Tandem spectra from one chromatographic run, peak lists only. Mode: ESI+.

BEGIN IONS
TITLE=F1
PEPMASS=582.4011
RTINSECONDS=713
582.3969 100
123.1126 19
138.0560 16
115.1056 15
138.1024 14
435.7964 12
255.8651 12
401.9838 10
157.1252 9
369.2668 9
168.0402 8
202.1980 8
487.3261 8
540.1673 8
END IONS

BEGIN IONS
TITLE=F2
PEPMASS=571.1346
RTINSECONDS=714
571.1293 100
115.1116 18
81.0280 16
173.1496 14
505.1100 9
543.1069 9
80.9418 7
283.0487 7
568.0731 7
231.1937 6
489.9754 6
162.9067 6
300.0573 6
504.1091 6
END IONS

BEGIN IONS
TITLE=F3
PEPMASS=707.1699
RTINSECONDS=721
707.1675 100
373.0957 5
705.4651 4
372.1021 4
374.1092 4
357.0629 3
630.9475 3
225.0369 3
117.0916 2
372.0588 2
443.7109 2
262.1908 2
268.0046 2
320.9535 2
END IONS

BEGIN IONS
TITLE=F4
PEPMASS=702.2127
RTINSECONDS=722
225.0406 100
299.0619 70
371.0982 64
223.0624 63
285.0090 60
355.0715 45
266.9979 42
445.1221 37
359.0344 36
281.0510 35
356.0717 30
149.0431 25
286.0061 19
297.0826 17
END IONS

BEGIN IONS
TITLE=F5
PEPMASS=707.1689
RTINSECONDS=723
707.1697 100
225.0425 3
372.1041 3
373.1006 3
223.0619 2
371.1029 2
447.1151 2
299.0587 2
445.1154 2
446.1238 2
285.0113 2
356.0665 1
431.0906 1
286.0060 1
END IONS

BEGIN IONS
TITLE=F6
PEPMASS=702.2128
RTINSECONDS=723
371.1000 100
299.0597 99
225.0428 86
355.0684 80
223.0629 66
285.0092 61
445.1203 45
281.0486 45
359.0253 40
297.0803 40
266.9967 37
372.1029 36
357.0665 24
207.0330 22
END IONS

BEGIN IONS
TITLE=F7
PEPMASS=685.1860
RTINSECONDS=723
355.0674 100
225.0418 88
299.0622 77
223.0642 67
371.1089 60
285.0073 50
359.0269 46
429.0879 38
445.1178 37
372.0995 34
356.0723 32
239.0966 31
447.1182 28
207.0363 27
END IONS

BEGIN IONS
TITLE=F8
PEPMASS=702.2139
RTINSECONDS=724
299.0589 100
371.1003 80
355.0725 56
429.0909 50
285.0020 49
223.0618 43
225.0417 42
372.0988 42
359.0258 37
445.1229 34
226.0446 27
266.9959 26
356.0746 22
283.0261 22
END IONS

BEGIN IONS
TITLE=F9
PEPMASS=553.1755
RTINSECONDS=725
553.1784 100
537.9948 8
215.9996 7
282.2777 7
550.6198 7
441.2879 6
528.0118 6
115.0732 5
292.1263 5
551.6374 5
418.0306 5
422.7178 4
420.8656 4
446.9876 4
END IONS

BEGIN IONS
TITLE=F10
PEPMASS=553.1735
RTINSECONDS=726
553.1722 100
550.6240 12
227.0362 8
551.6290 6
205.0341 4
231.9619 4
473.4893 4
449.8639 3
218.9812 3
384.7292 3
550.3483 3
550.2449 3
344.7780 3
238.9423 2
END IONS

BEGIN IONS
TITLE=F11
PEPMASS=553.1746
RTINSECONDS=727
553.1750 100
537.0004 9
527.9843 8
550.1299 6
342.9169 6
282.2732 6
321.9260 6
209.0204 6
516.8704 5
418.2170 5
337.1696 5
505.8976 5
550.6743 4
482.0572 4
END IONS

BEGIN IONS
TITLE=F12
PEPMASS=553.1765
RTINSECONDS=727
553.1730 100
550.6223 10
529.4837 9
465.2963 8
507.3411 8
481.0005 7
363.0598 6
379.8194 6
291.1224 6
551.2064 6
433.1981 6
528.5115 6
228.0350 5
282.2730 5
END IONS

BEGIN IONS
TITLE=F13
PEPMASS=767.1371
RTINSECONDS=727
767.1356 100
223.0641 21
225.9965 14
764.9626 14
397.9911 12
208.0361 11
475.9931 10
706.7594 10
765.1253 10
143.8868 9
97.0985 8
233.1732 8
178.9885 8
353.9566 8
END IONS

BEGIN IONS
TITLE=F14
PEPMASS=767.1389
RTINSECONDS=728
767.1365 100
167.9268 9
168.0336 8
666.8416 7
763.0754 7
189.0664 6
441.2918 6
359.0344 6
657.2225 6
427.8771 5
184.8852 5
355.0870 5
240.0876 5
284.8104 5
END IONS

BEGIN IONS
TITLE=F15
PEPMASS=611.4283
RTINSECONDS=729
611.4247 100
185.1336 14
609.1855 12
600.9742 12
608.9468 9
609.4778 8
301.2153 7
524.1035 7
408.2482 7
557.9354 7
115.1104 7
347.0370 6
113.0542 6
135.1003 6
END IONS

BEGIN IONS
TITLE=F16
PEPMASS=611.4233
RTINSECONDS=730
611.4234 100
173.1519 9
99.0804 6
609.4718 5
81.0268 5
272.1991 5
505.3333 4
408.3035 4
588.5175 4
115.1081 3
80.9454 3
548.8986 3
181.1199 3
311.2162 3
END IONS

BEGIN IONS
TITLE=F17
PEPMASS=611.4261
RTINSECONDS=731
611.4230 100
441.2846 5
173.1504 5
216.0025 5
447.2952 5
562.2031 5
291.2363 5
81.0294 4
133.9857 4
608.9423 4
225.0431 4
442.2959 4
600.9485 4
608.6028 4
END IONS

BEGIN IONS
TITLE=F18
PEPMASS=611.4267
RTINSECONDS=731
611.4193 100
608.9644 8
108.0852 5
244.1829 5
101.0902 5
574.3698 5
462.6975 5
510.9290 5
395.8655 5
117.0889 4
245.8355 4
445.2729 4
185.1328 4
311.1376 4
END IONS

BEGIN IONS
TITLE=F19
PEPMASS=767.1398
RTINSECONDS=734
458.2344 100
193.9953 92
221.1046 83
179.0024 81
518.8482 78
170.0246 72
619.5627 67
105.0679 64
240.8507 64
596.9885 64
297.0698 61
546.0366 53
679.4575 53
342.7815 50
END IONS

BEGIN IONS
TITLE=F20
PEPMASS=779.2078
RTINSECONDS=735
779.2114 100
776.4356 19
372.1005 18
373.1033 15
299.0624 14
371.1080 13
253.1740 10
284.9602 10
360.0346 9
223.0299 9
285.0086 9
297.0747 8
673.8066 8
240.0915 7
END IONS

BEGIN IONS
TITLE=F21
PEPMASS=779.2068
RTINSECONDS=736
779.2098 100
371.0971 15
372.0918 10
268.0003 10
359.0404 10
447.1149 10
446.1086 9
361.0197 8
372.1181 7
286.0101 7
561.8538 6
301.0545 6
430.0993 5
283.0506 5
END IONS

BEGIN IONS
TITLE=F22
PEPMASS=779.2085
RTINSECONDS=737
779.2112 100
372.1021 11
373.1023 10
225.0405 9
371.0964 8
223.0730 7
355.0710 7
446.1176 6
360.0360 5
505.1128 5
445.1293 5
555.3875 5
284.8088 5
329.8195 4
END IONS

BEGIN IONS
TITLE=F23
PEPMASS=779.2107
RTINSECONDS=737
779.2086 100
356.0698 16
371.0933 15
299.0590 13
447.1113 12
225.0483 11
373.0978 10
372.1073 8
281.0504 7
736.0345 6
297.0733 6
151.0416 6
300.0620 6
374.0393 6
END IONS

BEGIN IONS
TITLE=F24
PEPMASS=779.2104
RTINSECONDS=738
779.2076 100
357.0728 15
371.0973 12
372.1020 12
301.0613 9
299.0627 9
355.0647 7
777.2237 5
297.0826 5
373.0918 5
223.0645 5
298.8146 4
225.0369 4
166.9098 4
END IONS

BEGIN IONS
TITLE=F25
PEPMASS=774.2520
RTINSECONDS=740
371.0961 100
445.1162 51
372.1051 34
299.0616 27
281.0479 24
356.0703 23
223.0615 22
285.0142 21
355.0568 20
225.0401 20
446.1381 18
373.1029 17
447.1071 16
374.0971 14
END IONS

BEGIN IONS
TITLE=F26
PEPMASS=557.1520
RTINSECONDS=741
557.1528 100
554.5530 8
504.8264 7
168.0419 7
289.0950 7
207.1210 6
342.7699 6
144.9270 6
546.3500 6
372.1198 6
184.8891 5
285.0537 5
101.0595 5
178.9714 5
END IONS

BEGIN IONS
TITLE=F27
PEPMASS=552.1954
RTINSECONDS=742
299.0613 100
225.0405 72
223.0595 51
371.0991 40
355.0719 38
239.0859 33
297.0854 33
283.0256 30
227.0295 27
281.0476 25
373.0843 24
207.0346 23
191.0033 21
285.0157 21
END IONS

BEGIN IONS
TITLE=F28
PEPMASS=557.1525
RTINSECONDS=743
557.1504 100
373.0990 5
226.0504 4
374.0995 3
225.0462 2
358.0669 2
355.0720 2
447.1147 2
372.0879 2
299.0624 2
540.4400 2
240.0914 1
301.0840 1
371.0965 1
END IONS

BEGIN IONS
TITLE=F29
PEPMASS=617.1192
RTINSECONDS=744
225.0395 100
299.0656 30
283.0472 28
301.0588 27
531.7036 27
267.0132 27
358.0766 26
196.8684 24
269.9813 24
351.9732 24
223.0649 23
342.7595 20
356.0758 19
362.9712 19
END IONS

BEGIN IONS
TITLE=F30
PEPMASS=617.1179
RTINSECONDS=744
617.1182 100
299.0678 8
225.0438 6
301.0576 5
283.0429 3
300.0621 3
355.0650 3
298.0778 3
223.0608 3
228.0210 3
285.0293 3
357.0645 3
115.1053 2
227.0332 2
END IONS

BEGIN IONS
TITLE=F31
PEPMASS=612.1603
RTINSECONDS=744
223.0648 100
299.0621 94
355.0689 76
225.0378 56
357.0633 28
372.1050 19
285.0076 18
239.0918 18
281.0415 17
301.0657 16
297.0848 15
283.0314 14
609.6396 12
226.0516 12
END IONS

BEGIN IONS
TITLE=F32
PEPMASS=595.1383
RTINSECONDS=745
299.0590 100
355.0664 51
225.0437 43
356.0677 34
223.0649 28
297.0845 24
281.0508 23
300.0557 17
283.0317 13
267.0073 13
268.9798 13
298.0786 12
227.0365 12
224.0588 11
END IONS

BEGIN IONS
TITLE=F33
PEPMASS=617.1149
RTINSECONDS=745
617.1143 100
223.0641 5
299.0685 4
301.0511 4
355.0663 3
225.0434 3
297.0788 3
224.0560 3
302.0653 2
357.0760 2
117.0910 2
375.0688 2
388.8960 2
581.9294 2
END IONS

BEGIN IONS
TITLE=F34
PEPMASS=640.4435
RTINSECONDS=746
640.4416 100
216.9346 7
277.0836 6
281.0449 6
431.2947 6
284.8094 6
287.8183 6
101.0929 6
352.7962 5
419.0741 5
167.0520 5
295.9203 5
306.8113 5
184.9916 4
END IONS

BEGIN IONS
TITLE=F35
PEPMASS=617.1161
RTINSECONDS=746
617.1161 100
225.0428 9
357.0670 8
223.0624 7
299.0646 6
300.0588 6
356.0712 6
373.1015 5
285.0210 5
301.0646 4
376.0807 4
297.0807 4
302.0768 4
374.0882 4
END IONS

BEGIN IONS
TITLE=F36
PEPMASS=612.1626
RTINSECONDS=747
355.0695 100
299.0583 94
225.0407 81
281.0479 47
300.0616 35
371.0999 32
266.9954 25
207.0296 22
224.0674 22
283.0290 22
297.0497 22
302.0773 17
171.9103 17
227.0373 16
END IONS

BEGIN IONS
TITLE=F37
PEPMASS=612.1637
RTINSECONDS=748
299.0615 100
355.0702 87
223.0629 54
297.0800 46
225.0486 31
371.0996 31
372.1028 28
281.0516 22
283.0255 20
357.0623 20
299.1043 18
301.0339 13
226.0412 11
298.0730 11
END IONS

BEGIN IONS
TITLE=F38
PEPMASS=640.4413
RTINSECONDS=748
640.4451 100
171.1130 9
100.9767 8
214.1487 7
389.2749 7
357.8745 6
599.4747 6
637.4875 6
638.1883 6
367.7992 6
531.3679 6
355.0781 6
638.4803 5
310.3118 5
END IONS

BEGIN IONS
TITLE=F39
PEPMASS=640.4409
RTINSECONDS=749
640.4413 100
151.0129 13
243.1696 13
185.1287 9
371.7231 9
214.1537 9
511.0541 9
561.3926 9
637.2257 8
638.3945 8
99.0750 7
256.8198 7
415.8627 7
469.2050 7
END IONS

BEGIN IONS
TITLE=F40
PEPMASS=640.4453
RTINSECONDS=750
640.4441 100
470.9886 10
168.0324 9
115.1119 8
441.2962 8
341.1672 7
484.3550 7
178.1097 6
190.8982 6
241.2161 6
545.5726 6
417.2035 6
478.8138 5
580.9752 5
END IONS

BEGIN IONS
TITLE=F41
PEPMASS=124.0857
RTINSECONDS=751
124.0856 100
83.0591 3
END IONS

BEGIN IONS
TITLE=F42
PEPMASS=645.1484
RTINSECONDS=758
645.1450 100
357.0587 26
299.0570 17
355.0660 17
303.0328 11
358.0702 9
420.9816 9
356.0635 8
125.0188 8
266.9971 8
474.3143 8
268.9919 7
641.5660 7
123.0366 6
END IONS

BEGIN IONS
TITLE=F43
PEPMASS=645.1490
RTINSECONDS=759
645.1530 100
357.0716 45
299.0605 39
356.0761 23
579.1165 18
156.9818 16
355.0616 16
617.1442 16
580.0925 16
284.8064 15
373.0767 15
173.1753 15
619.1314 15
216.0072 14
END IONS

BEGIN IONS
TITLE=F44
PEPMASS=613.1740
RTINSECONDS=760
613.1776 100
355.0729 7
508.2390 6
151.0782 6
239.0946 6
357.0670 6
371.0903 6
477.0780 6
279.1091 5
610.6425 5
237.9755 4
281.1112 4
371.1235 4
604.9405 4
END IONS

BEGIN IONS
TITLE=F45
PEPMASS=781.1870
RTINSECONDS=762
781.1853 100
371.0990 12
373.0857 8
300.0554 8
297.0817 7
779.1872 4
372.1031 4
268.9778 4
777.1793 4
778.5568 3
447.1172 3
429.0912 3
779.4844 3
168.0620 3
END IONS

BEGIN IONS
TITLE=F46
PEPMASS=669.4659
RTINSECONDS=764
669.4623 100
214.1600 6
97.0640 6
667.5784 6
75.0365 5
452.7186 5
297.2322 5
365.0035 5
173.1483 5
387.8148 5
537.8105 4
333.0506 4
409.1809 4
331.2103 4
END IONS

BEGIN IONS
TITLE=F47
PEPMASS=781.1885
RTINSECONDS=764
781.1891 100
371.0988 6
299.0632 6
373.0990 6
300.0621 4
356.0691 3
355.0670 3
372.1026 3
447.1181 3
357.0701 2
225.0419 2
445.1230 2
446.1242 2
167.0508 2
END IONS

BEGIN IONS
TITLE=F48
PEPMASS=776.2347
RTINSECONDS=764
371.1006 100
285.0092 72
299.0594 60
225.0432 57
355.0693 47
445.1206 42
223.0623 41
359.0263 30
372.1033 23
446.1185 21
356.0721 19
283.0272 19
286.0083 18
429.0931 16
END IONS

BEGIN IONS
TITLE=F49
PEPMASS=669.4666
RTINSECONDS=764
669.4683 100
173.1561 7
241.2067 7
184.8816 7
575.3790 6
253.1515 6
286.0023 5
661.4847 5
284.2855 5
313.2027 5
561.3752 5
667.4727 5
279.1371 4
465.9675 4
END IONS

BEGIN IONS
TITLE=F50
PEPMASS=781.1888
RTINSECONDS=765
781.1882 100
372.1017 5
371.1086 4
355.0733 4
356.0724 4
373.0986 4
447.1182 3
285.0070 3
167.0536 3
357.0703 3
430.0953 3
223.0604 3
225.0440 2
283.0413 2
END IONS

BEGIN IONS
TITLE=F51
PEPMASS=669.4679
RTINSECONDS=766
669.4621 100
272.7017 8
81.0312 8
185.1316 8
284.8087 8
667.4877 7
214.1535 7
667.0314 7
99.0766 6
116.1113 6
168.0409 6
251.1981 6
330.2260 6
427.3022 6
END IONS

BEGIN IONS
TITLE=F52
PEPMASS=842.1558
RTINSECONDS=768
842.1444 100
215.9978 21
372.0923 16
614.2835 15
839.1868 14
386.9572 13
149.0411 13
402.9837 12
840.5751 12
669.9409 11
409.8910 10
430.2826 10
491.0454 10
522.6956 10
END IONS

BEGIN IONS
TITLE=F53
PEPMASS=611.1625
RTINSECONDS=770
611.1664 100
591.1758 6
582.0344 6
207.0475 6
299.0635 5
303.0781 5
469.3390 5
571.7192 5
125.0285 5
185.0699 5
272.9859 4
609.3799 4
371.1165 4
284.8204 4
END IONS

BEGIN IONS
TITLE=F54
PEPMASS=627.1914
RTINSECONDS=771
627.1876 100
625.1776 8
373.0976 7
283.0524 7
374.0989 7
292.1266 6
625.2283 6
287.0001 6
624.2485 6
218.1088 5
168.0412 5
513.7783 5
282.0444 4
293.1215 4
END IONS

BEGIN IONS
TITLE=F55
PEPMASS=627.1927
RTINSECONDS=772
627.1934 100
293.1228 7
227.0393 6
226.0363 5
373.1017 5
291.1186 5
225.0421 4
624.2324 4
625.2261 3
207.0332 3
356.0641 3
229.0273 3
301.0594 3
302.0752 3
END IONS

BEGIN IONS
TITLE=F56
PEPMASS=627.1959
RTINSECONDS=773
627.1938 100
284.8116 10
225.0390 9
624.2397 8
625.2304 8
357.0637 8
292.1346 8
299.0613 6
625.1336 5
226.0356 5
447.1207 5
615.0911 5
190.8909 5
227.0480 5
END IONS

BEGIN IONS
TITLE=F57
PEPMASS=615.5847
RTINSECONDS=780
615.5798 100
613.4301 8
98.9180 8
122.0315 8
215.9953 8
176.0410 8
402.0674 7
132.9754 6
585.1381 6
612.2004 6
475.7166 5
357.0708 5
242.8530 4
273.9600 4
END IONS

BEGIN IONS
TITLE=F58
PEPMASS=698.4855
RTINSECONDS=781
698.4872 100
239.0910 14
225.0352 11
221.0851 11
149.0415 10
313.1105 9
295.1137 9
167.0530 9
147.0710 8
369.1219 8
243.1739 8
231.2002 7
301.2182 7
315.1097 7
END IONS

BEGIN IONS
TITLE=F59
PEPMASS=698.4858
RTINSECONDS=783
698.4908 100
225.0424 17
355.0556 12
369.1215 11
295.1115 9
299.0642 8
239.0957 7
695.2346 7
215.1463 6
351.1813 6
180.8899 6
207.0289 5
367.1850 5
695.3084 5
END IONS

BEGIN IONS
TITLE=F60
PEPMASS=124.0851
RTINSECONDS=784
124.0852 100
83.0579 2
82.0614 1
END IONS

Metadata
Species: Citrus sinensis
Acquired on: maXis 4G
Study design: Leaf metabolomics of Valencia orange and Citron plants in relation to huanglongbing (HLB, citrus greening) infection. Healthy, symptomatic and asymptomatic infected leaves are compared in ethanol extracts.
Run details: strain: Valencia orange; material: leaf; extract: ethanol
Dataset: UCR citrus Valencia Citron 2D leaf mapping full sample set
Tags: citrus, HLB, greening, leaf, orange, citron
